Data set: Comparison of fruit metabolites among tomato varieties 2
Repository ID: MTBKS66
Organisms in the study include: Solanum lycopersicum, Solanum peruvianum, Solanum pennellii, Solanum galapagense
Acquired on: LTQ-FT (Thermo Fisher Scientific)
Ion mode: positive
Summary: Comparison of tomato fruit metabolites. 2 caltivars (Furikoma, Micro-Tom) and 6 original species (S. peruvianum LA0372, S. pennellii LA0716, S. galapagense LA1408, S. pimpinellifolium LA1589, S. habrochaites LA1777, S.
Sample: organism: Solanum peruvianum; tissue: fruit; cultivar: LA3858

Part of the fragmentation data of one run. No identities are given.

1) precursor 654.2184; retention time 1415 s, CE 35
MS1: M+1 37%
moz = np.array([195.1526,300.2297,316.1455,321.1920,330.1839,339.1956,382.1987,442.3423,492.1674,500.8151,507.9537,510.0942,526.2203,593.4615,596.6813,618.3162,636.1364])
abundance = np.array([5.5,3.8,31.1,12.5,100.0,29.3,17.4,2.1,25.3,2.6,10.8,2.7,2.8,2.0,3.5,6.8,6.7])

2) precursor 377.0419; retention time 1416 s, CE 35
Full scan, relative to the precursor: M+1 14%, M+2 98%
moz = np.array([307.9839,308.9915])
abundance = np.array([32.3,100.0])

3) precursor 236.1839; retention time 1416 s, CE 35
moz = np.array([86.1070,87.0908,166.0755])
abundance = np.array([100.0,60.2,12.7])

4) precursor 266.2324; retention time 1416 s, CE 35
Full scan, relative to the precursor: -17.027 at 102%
moz = np.array([119.1321,137.9357,149.1471,166.1416,167.1652,174.0773,180.1370,195.1909,201.9594,220.1957,222.9883,238.0311,238.9666,248.1544,251.0336,257.8871])
abundance = np.array([2.2,2.3,2.0,14.4,9.7,3.6,2.2,4.2,63.2,4.4,2.6,100.0,3.1,7.5,2.2,13.6])

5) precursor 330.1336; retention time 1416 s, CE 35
moz = np.array([145.1497,177.0557])
abundance = np.array([4.8,100.0])

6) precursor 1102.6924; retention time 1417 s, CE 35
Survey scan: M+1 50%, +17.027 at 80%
moz = np.array([339.2343,372.2471,485.2202,486.2027,487.2172,504.1524,607.5463,608.3325,647.2511,648.2177,665.3066,666.4374,892.4336,893.4125,971.5472,989.4780,1044.3009,1084.6234])
abundance = np.array([4.7,8.3,16.4,18.4,5.3,7.0,9.7,6.0,25.2,21.2,74.8,100.0,5.0,11.9,6.5,5.0,25.5,40.3])

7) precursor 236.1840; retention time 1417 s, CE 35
moz = np.array([86.0734,166.1714])
abundance = np.array([100.0,15.1])

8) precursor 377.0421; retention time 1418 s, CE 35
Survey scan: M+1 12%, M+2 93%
moz = np.array([307.9522,308.9579])
abundance = np.array([30.5,100.0])

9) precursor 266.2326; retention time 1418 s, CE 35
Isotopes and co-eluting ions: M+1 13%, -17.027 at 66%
moz = np.array([119.1320,138.1008,166.1314,167.0015,174.1252,195.0381,202.0646,203.1166,219.9579,222.1892,225.1236,238.0130,239.0822,248.2150,249.1096,251.1389])
abundance = np.array([2.9,3.0,14.1,5.9,8.4,4.1,60.7,10.1,4.5,6.0,3.6,100.0,2.9,7.1,20.2,3.1])

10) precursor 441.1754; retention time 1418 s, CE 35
moz = np.array([127.1339,229.1509,239.1250,279.3122,305.2026,315.2672,335.2378,350.2265,351.3041,360.2090,372.3379,384.8524,403.0266,409.3001,414.3099,420.9527,423.2508,424.2135])
abundance = np.array([12.5,16.7,18.4,23.4,13.6,25.9,14.8,16.7,40.1,18.6,22.0,15.6,17.3,12.5,29.5,14.6,100.0,26.9])

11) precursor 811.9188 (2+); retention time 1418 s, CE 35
moz = np.array([666.9536,680.3369,681.0444,723.5110,728.3235,736.8638,737.5479,788.9014,793.7536,794.4354,802.4078,1066.3889,1067.3748,1164.4149,1165.4963,1166.5312,1222.5801,1223.4520])
abundance = np.array([14.5,40.7,47.7,18.2,7.1,81.2,100.0,30.5,9.4,9.9,6.1,7.5,7.1,8.4,17.7,19.1,5.9,7.2])

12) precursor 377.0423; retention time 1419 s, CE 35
moz = np.array([308.0119,309.0864])
abundance = np.array([31.2,100.0])

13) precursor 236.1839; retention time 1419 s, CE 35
moz = np.array([86.0845,87.0837,166.1639])
abundance = np.array([100.0,60.7,15.5])

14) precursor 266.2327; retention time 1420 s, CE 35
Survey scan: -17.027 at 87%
moz = np.array([165.9922,167.1367,174.0404,195.1184,202.0069,203.0760,221.1956,222.1586,223.0231,238.0293,249.2076])
abundance = np.array([10.9,2.2,4.6,3.3,54.2,5.8,2.1,4.2,4.9,100.0,41.1])

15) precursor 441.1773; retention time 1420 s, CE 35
moz = np.array([162.9029,165.9280,231.1743,239.1883,252.2114,268.8781,279.2285,286.9719,315.1229,332.9125,344.3165,350.1185,350.9942,367.2721,385.0263,409.1490,423.3589,424.3864])
abundance = np.array([20.3,22.6,29.0,17.5,19.1,16.4,41.2,19.2,25.5,34.2,15.6,80.7,73.9,100.0,36.0,34.8,80.2,15.6])

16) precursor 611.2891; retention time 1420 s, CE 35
moz = np.array([195.1705,196.1077,365.3398,366.2942,367.2701,369.1982,370.1984,397.2357,398.2661,399.2229,436.3936,437.3203,438.2820,448.2730,449.3360,450.2846,579.1884,593.4113])
abundance = np.array([14.2,7.3,6.2,7.1,12.1,8.5,8.3,35.4,63.9,86.6,6.6,9.3,14.0,23.3,66.5,100.0,50.8,6.5])

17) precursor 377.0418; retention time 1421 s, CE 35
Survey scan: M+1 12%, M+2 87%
moz = np.array([308.0590,309.0160])
abundance = np.array([30.7,100.0])

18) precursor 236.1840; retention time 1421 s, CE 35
moz = np.array([86.0918,87.0808,166.0891])
abundance = np.array([100.0,58.7,11.8])

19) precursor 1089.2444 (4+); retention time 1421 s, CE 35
moz = np.array([1027.9907,1032.2938,1045.2107,1051.9806,1053.5503,1056.2871,1060.7979,1326.7010,1338.3015,1353.7411,1359.4576,1370.2733,1376.1670,1398.1958,1401.9202,1404.4827,1408.1451,1413.8973])
abundance = np.array([5.0,5.8,11.5,12.5,12.6,21.8,26.0,6.7,5.0,7.2,6.8,17.6,40.7,4.7,7.0,9.9,23.6,100.0])

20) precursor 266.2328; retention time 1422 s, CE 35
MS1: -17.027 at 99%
moz = np.array([138.0081,166.1453,167.1001,174.0268,174.9888,202.0632,203.0941,220.9572,222.0018,225.0024,237.9340,239.1625,248.2937,249.1400,257.2015,258.2448])
abundance = np.array([2.9,10.3,13.6,10.5,2.9,69.4,3.1,3.6,4.6,2.8,100.0,4.0,3.8,28.0,7.4,2.1])

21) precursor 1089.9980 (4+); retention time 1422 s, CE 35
moz = np.array([1024.2966,1049.8917,1052.4070,1054.1012,1056.4382,1060.9976,1354.1227,1357.5608,1360.2731,1361.3546,1370.6925,1371.3197,1376.6239,1404.8707,1408.1521,1408.9775,1413.6689,1414.4308])
abundance = np.array([7.0,10.8,10.6,18.2,19.0,33.3,7.4,7.3,12.7,8.1,21.1,7.6,46.7,7.4,16.6,14.8,14.2,100.0])

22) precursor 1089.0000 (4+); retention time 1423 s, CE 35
moz = np.array([1032.4683,1042.2140,1049.2759,1051.8428,1053.4252,1056.3042,1060.8439,1336.6572,1338.7106,1359.5096,1364.2010,1370.3397,1376.0507,1376.6562,1407.9000,1408.5880,1413.9288,1414.8241])
abundance = np.array([5.6,5.1,7.1,11.3,12.0,25.6,31.9,6.9,5.2,13.2,6.5,9.1,38.9,7.6,20.7,9.4,100.0,7.2])

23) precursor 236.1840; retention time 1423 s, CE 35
moz = np.array([86.0692,87.0813,166.1839])
abundance = np.array([100.0,56.3,13.5])

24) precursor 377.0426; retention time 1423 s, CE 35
moz = np.array([307.9994,308.9761])
abundance = np.array([26.5,100.0])

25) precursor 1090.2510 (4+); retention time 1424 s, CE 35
moz = np.array([1028.4587,1049.7150,1052.3026,1053.7578,1054.4883,1056.7356,1061.1267,1342.2584,1354.2439,1359.9521,1370.7456,1371.4354,1376.3475,1376.9803,1381.2299,1408.7142,1414.0768,1414.7749])
abundance = np.array([12.0,14.6,19.6,11.2,16.1,26.9,25.8,7.7,11.4,7.9,19.2,9.5,22.3,35.5,7.9,35.9,71.6,100.0])

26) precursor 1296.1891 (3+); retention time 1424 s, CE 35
moz = np.array([1154.2534,1158.6342,1160.3594,1166.2415,1198.4551,1241.3053,1241.9792,1245.3530,1251.0817,1256.8589,1274.2760,1275.3813,1278.1841,1503.3905,1577.6318,1650.6067,1754.4781,1755.9841])
abundance = np.array([18.0,13.8,55.6,100.0,22.1,13.9,22.7,16.5,65.3,40.6,10.8,21.0,15.4,12.0,15.0,33.3,16.6,12.4])

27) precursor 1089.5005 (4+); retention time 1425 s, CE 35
moz = np.array([1045.0802,1049.1051,1051.8140,1053.8040,1056.3291,1060.6370,1333.2837,1338.5687,1342.1659,1347.3165,1364.3715,1370.3529,1376.2246,1380.2125,1402.1378,1407.9425,1413.2821,1413.8826])
abundance = np.array([9.0,10.4,10.9,19.3,11.9,23.6,6.7,6.3,6.3,6.4,8.8,15.2,40.0,6.2,6.4,24.9,10.1,100.0])

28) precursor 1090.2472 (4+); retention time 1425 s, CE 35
moz = np.array([1048.0459,1049.7390,1052.3147,1054.2465,1056.7888,1060.8438,1061.5076,1360.3331,1365.1735,1370.6334,1371.3799,1376.3558,1377.0472,1402.7170,1408.5386,1409.2006,1413.9363,1414.6024])
abundance = np.array([7.8,11.7,11.0,14.5,22.2,9.0,12.8,6.7,8.7,13.6,11.6,18.5,28.7,8.8,12.7,7.5,7.7,100.0])

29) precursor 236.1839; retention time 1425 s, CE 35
moz = np.array([86.0686,87.0562,166.0884])
abundance = np.array([100.0,53.9,10.3])

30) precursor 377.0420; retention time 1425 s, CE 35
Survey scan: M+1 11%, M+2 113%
moz = np.array([308.0024,309.0012])
abundance = np.array([29.0,100.0])

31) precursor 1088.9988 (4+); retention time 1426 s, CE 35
moz = np.array([1032.3823,1038.2772,1040.4309,1051.6969,1053.5117,1055.8649,1060.4705,1220.8341,1321.5474,1330.5809,1338.3738,1353.4427,1370.2408,1375.6989,1398.1976,1404.2883,1407.8021,1413.5265])
abundance = np.array([6.2,6.4,9.1,11.2,13.9,17.8,29.7,5.4,10.6,7.1,6.1,5.5,21.0,28.4,6.3,5.7,28.2,100.0])

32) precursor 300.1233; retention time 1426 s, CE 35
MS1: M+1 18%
moz = np.array([147.0303,163.1381])
abundance = np.array([100.0,10.0])

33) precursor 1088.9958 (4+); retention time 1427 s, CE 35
moz = np.array([1049.4816,1052.0316,1053.9551,1056.5317,1060.9708,1333.0872,1347.3027,1354.2043,1357.5221,1359.6212,1370.6115,1376.2159,1376.8987,1402.9176,1408.3749,1409.3641,1413.6261,1414.2355])
abundance = np.array([8.4,11.9,18.3,28.7,30.8,7.2,5.2,6.5,5.1,14.4,19.2,51.7,11.5,8.1,20.8,6.0,10.9,100.0])

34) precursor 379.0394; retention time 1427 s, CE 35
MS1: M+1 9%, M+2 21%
moz = np.array([310.0609,310.9630])
abundance = np.array([41.9,100.0])

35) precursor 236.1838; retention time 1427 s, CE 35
moz = np.array([86.0983,87.0960,166.0815])
abundance = np.array([100.0,59.4,16.2])

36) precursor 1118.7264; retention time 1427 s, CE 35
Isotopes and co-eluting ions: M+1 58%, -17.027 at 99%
moz = np.array([435.3805,634.2413,664.1299,678.1759,802.9084,815.7976,873.3237,903.5510,920.5574,937.7264,956.4365,973.5121,985.7058,1030.0137,1058.5286,1090.9788,1100.2225])
abundance = np.array([26.1,21.9,13.8,27.6,20.5,12.4,42.5,27.0,34.0,48.5,64.0,40.6,100.0,65.4,80.8,18.7,83.6])

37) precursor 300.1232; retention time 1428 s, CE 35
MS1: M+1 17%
moz = np.array([147.0565,163.0918])
abundance = np.array([100.0,8.0])

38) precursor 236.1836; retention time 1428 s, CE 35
moz = np.array([86.1018,87.1168,166.2292])
abundance = np.array([100.0,63.3,14.9])

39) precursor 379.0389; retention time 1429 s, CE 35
moz = np.array([310.0032,310.9957])
abundance = np.array([32.3,100.0])

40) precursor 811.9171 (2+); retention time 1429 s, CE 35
moz = np.array([666.6348,680.5657,681.4220,723.1837,728.4968,736.5786,737.3073,737.9525,788.9157,794.4557,802.5698,1066.3768,1067.4929,1164.5225,1165.5406,1166.5078,1222.6123,1223.5853])
abundance = np.array([20.0,69.7,10.6,21.0,5.8,36.2,100.0,30.1,29.9,7.7,5.3,5.8,5.8,8.2,11.5,18.7,7.0,8.4])

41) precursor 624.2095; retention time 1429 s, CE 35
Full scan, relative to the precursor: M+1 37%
moz = np.array([300.1736,316.2442,324.8757,462.0953])
abundance = np.array([100.0,2.2,2.8,3.8])

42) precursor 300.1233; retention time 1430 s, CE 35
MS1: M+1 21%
moz = np.array([147.0508,163.0199])
abundance = np.array([100.0,4.9])

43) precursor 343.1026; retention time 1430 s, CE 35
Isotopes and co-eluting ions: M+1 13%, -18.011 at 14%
moz = np.array([163.0997,181.1805,254.1611,275.2075,297.2961,325.0583])
abundance = np.array([20.5,3.8,18.3,5.9,2.2,100.0])

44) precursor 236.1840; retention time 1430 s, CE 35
moz = np.array([151.1658,166.1538,208.0237,221.1324])
abundance = np.array([6.3,100.0,3.4,4.5])

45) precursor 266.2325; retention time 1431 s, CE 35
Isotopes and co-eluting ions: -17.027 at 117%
moz = np.array([138.0689,166.1554,167.1575,174.0159,175.1224,202.0614,203.1660,222.0002,222.9964,230.0730,237.9589,238.9545,248.2629,249.2879,257.9981])
abundance = np.array([4.1,8.1,8.7,5.8,2.6,39.8,6.9,2.0,2.6,2.3,100.0,4.1,4.1,5.2,9.0])

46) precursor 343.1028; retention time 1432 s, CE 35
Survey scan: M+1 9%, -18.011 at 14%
moz = np.array([163.1251,181.0606,222.2433,254.1838,275.1728,324.4019,325.0685,326.1338,334.2903])
abundance = np.array([26.0,6.4,2.0,6.5,8.2,13.3,100.0,2.5,2.1])

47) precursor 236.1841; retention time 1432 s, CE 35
moz = np.array([86.0994,87.1056,166.1902])
abundance = np.array([100.0,57.5,13.3])

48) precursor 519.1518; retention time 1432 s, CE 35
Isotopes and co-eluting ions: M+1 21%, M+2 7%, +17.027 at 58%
moz = np.array([163.0169,310.0020,325.0872,338.9937,375.1219,398.2689,399.2102,421.4286,436.0748,438.7903,441.4230,445.2505,455.0229,458.4582,471.0292,486.2668,500.4943,501.1535])
abundance = np.array([13.9,8.0,31.5,19.8,7.4,37.0,8.0,14.8,9.9,19.2,7.5,9.5,9.0,36.0,10.8,18.6,34.7,100.0])

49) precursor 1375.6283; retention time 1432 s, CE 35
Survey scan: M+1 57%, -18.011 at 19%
moz = np.array([909.4651])
abundance = np.array([100.0])

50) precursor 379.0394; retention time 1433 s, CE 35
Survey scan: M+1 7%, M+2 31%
moz = np.array([309.9723,310.9726])
abundance = np.array([30.5,100.0])

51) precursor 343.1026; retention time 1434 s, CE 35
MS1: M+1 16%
moz = np.array([163.1373,181.0670,254.1863,274.1410,275.1423,279.8947,307.1294,325.1920])
abundance = np.array([34.3,8.4,7.1,5.0,14.0,2.7,6.4,100.0])

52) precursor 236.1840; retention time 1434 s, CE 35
moz = np.array([86.0783,87.0911,166.1736])
abundance = np.array([100.0,56.5,14.7])

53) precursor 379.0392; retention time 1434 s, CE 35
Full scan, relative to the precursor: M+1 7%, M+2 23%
moz = np.array([309.9076,310.9577])
abundance = np.array([31.9,100.0])

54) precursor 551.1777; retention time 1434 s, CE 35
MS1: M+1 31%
moz = np.array([175.2027,207.1573,225.1088,324.2714,351.1216,368.4025,369.1379])
abundance = np.array([8.8,100.0,2.3,3.8,3.7,8.6,28.5])

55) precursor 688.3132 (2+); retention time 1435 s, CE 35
moz = np.array([330.0378,350.2385,412.2703,413.3573,438.8624,439.6122,452.9346,485.7851,523.1211,525.4871,558.1369,559.2642,581.8970,588.0939,628.8492,670.2626,671.0958,773.8951])
abundance = np.array([9.1,8.7,10.2,47.9,30.7,42.4,7.0,13.4,21.5,9.4,51.7,100.0,13.1,6.2,16.0,19.9,26.2,24.6])

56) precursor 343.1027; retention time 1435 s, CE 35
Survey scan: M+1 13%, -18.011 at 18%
moz = np.array([163.1229,181.0567,221.9461,245.2876,254.2891,274.0457,275.1131,302.1225,307.0752,308.1048,314.3411,325.2256,334.0211])
abundance = np.array([28.6,12.2,2.3,2.1,4.1,6.4,7.4,2.2,5.8,3.2,3.8,100.0,2.0])

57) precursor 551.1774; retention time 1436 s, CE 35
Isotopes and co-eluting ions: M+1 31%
moz = np.array([175.1323,207.0527,324.3025,351.2169,368.4239,369.1553])
abundance = np.array([10.6,100.0,3.0,8.0,7.1,22.0])

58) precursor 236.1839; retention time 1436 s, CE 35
moz = np.array([86.0957,87.1256,166.0851])
abundance = np.array([100.0,60.0,18.0])

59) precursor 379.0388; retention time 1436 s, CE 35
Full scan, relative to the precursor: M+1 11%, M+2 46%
moz = np.array([309.9313,310.9214])
abundance = np.array([27.2,100.0])

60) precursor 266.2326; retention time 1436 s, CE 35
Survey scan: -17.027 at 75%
moz = np.array([138.1564,166.0018,167.0767,174.0509,174.9903,195.1576,197.0172,202.0648,202.9809,222.2407,223.1936,225.1467,237.9621,238.8786,248.0251,249.0311,251.0262,257.9404])
abundance = np.array([4.9,8.2,13.8,7.0,4.4,3.8,4.8,62.7,3.7,2.9,6.3,7.1,100.0,5.5,13.3,8.5,4.4,9.6])

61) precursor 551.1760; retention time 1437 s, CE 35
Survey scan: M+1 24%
moz = np.array([174.9467,207.1305,224.9406,324.2444,351.2661,369.2142,532.6754])
abundance = np.array([9.0,100.0,2.0,3.6,3.0,23.2,2.5])

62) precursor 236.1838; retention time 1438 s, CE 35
moz = np.array([116.0770,122.0846,136.1267,151.1457,180.2248,195.1498,208.0983,218.1435,221.1099])
abundance = np.array([3.4,4.4,2.2,100.0,2.4,29.5,37.9,11.5,21.6])

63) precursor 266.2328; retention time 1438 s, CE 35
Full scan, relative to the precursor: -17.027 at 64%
moz = np.array([166.1511,167.1796,173.9923,195.1685,202.0327,203.1280,222.0455,223.0850,237.9643,239.0192,248.2126,249.1761,257.8027])
abundance = np.array([9.1,6.9,4.2,7.9,57.1,3.1,8.4,2.9,100.0,4.5,4.9,16.2,10.0])

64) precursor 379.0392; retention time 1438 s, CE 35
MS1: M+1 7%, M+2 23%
moz = np.array([310.0581,310.9627])
abundance = np.array([41.1,100.0])

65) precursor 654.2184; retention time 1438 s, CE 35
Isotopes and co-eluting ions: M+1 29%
moz = np.array([316.0766,325.0505,330.1237,339.0773,491.8770,593.3455,594.5280])
abundance = np.array([50.0,2.5,100.0,5.5,7.7,14.0,4.8])

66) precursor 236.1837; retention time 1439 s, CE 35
moz = np.array([86.0811,87.1060,166.1585])
abundance = np.array([100.0,62.9,16.3])

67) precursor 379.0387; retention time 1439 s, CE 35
moz = np.array([309.9945,310.9660])
abundance = np.array([30.0,100.0])

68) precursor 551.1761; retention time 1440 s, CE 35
moz = np.array([175.0402,207.1077,210.2519,225.1717,324.3091,351.1325,368.1177,369.0633,371.1133,380.7389,438.1506,494.9031,532.2336,533.3647,534.2755,536.2212,541.5381,542.7912])
abundance = np.array([8.9,100.0,3.7,5.5,15.2,8.5,3.7,36.4,2.7,2.3,5.8,7.8,3.7,6.3,3.0,2.4,2.5,2.1])

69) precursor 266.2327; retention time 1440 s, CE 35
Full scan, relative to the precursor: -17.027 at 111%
moz = np.array([138.0671,166.0916,167.0840,174.0956,194.9928,201.9541,203.0224,222.1173,223.0032,225.0793,238.0312,248.9907,250.9686])
abundance = np.array([2.7,10.8,5.9,6.2,6.0,55.0,3.7,2.8,2.5,2.1,100.0,72.6,2.2])

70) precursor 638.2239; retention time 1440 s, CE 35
moz = np.array([284.2994,314.2346,476.1031,577.4715,620.0165])
abundance = np.array([7.0,100.0,12.3,3.4,5.6])

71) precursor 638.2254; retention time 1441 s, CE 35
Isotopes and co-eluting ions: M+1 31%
moz = np.array([284.2329,314.1776,339.0579,356.1377,476.1976,577.3576,620.0018])
abundance = np.array([4.5,100.0,2.1,2.9,11.8,3.7,3.7])

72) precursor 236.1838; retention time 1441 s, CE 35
moz = np.array([86.1111,87.0940,166.1191])
abundance = np.array([100.0,52.2,13.3])

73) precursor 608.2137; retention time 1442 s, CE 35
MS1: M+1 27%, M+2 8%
moz = np.array([195.1634,227.1413,265.2456,284.1806,300.1287,363.2515,364.2479,368.1609,395.2409,396.1910,397.2415,436.2496,446.2169,448.1632,479.2982,577.2903,590.2436])
abundance = np.array([2.6,2.4,2.1,100.0,2.2,5.8,2.0,3.4,83.1,22.0,12.1,4.6,10.4,30.7,2.1,8.6,2.3])

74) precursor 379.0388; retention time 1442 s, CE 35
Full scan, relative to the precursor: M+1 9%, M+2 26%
moz = np.array([309.9908,310.9618])
abundance = np.array([29.5,100.0])
